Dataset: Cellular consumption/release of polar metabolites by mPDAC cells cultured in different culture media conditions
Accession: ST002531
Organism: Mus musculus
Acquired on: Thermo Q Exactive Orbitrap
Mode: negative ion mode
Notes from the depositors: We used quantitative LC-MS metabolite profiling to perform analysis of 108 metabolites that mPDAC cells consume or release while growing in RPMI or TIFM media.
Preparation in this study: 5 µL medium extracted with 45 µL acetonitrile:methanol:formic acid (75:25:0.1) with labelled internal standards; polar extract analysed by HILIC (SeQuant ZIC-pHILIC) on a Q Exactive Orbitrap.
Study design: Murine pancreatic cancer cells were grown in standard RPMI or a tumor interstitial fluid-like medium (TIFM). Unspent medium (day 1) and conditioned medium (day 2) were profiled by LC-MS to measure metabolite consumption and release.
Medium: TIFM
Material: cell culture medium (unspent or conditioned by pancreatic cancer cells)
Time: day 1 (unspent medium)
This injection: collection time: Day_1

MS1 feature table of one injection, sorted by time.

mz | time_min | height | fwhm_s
98.816 | 9.88 | 3.1e4 | 20
167.027 | 9.88 | 3.1e4 | 9
340.986 | 9.88 | 3.0e4 | 12
212.053 | 9.88 | 2.9e4 | 9
81.553 | 9.88 | 2.4e4 | 24
436.952 | 9.88 | 2.1e4 | 19
499.055 | 9.90 | 1.4e5 | 13
251.020 | 9.90 | 1.4e5 | 14
115.005 | 9.90 | 1.0e5 | 12
85.013 | 9.90 | 8.6e4 | 38
178.074 | 9.90 | 7.0e4 | 21
749.089 | 9.90 | 5.1e4 | 11
188.106 | 9.90 | 4.1e4 | 14
244.966 | 9.90 | 4.0e4 | 57
159.550 | 9.90 | 3.0e4 | 9
166.024 | 9.90 | 2.6e4 | 7
264.922 | 9.90 | 2.6e4 | 31
411.496 | 9.90 | 2.4e4 | 25
329.090 | 9.90 | 2.4e4 | 12
105.986 | 9.90 | 2.3e4 | 17
273.082 | 9.92 | 1.0e5 | 15
207.991 | 9.92 | 7.0e4 | 22
163.989 | 9.92 | 3.5e4 | 11
145.046 | 9.92 | 3.4e4 | 8
98.813 | 9.92 | 3.0e4 | 14
469.736 | 9.92 | 2.9e4 | 16
74.217 | 9.92 | 2.9e4 | 34
143.072 | 9.92 | 2.8e4 | 9
501.051 | 9.92 | 2.7e4 | 9
108.137 | 9.92 | 2.1e4 | 18
90.447 | 9.92 | 2.1e4 | 21
127.062 | 9.94 | 9.4e4 | 19
624.072 | 9.94 | 8.7e4 | 12
752.094 | 9.94 | 7.6e4 | 13
119.018 | 9.94 | 5.3e4 | 14
127.025 | 9.94 | 4.1e4 | 19
753.678 | 9.94 | 3.0e4 | 11
384.522 | 9.94 | 2.6e4 | 25
158.589 | 9.94 | 2.4e4 | 20
157.125 | 9.94 | 2.4e4 | 7
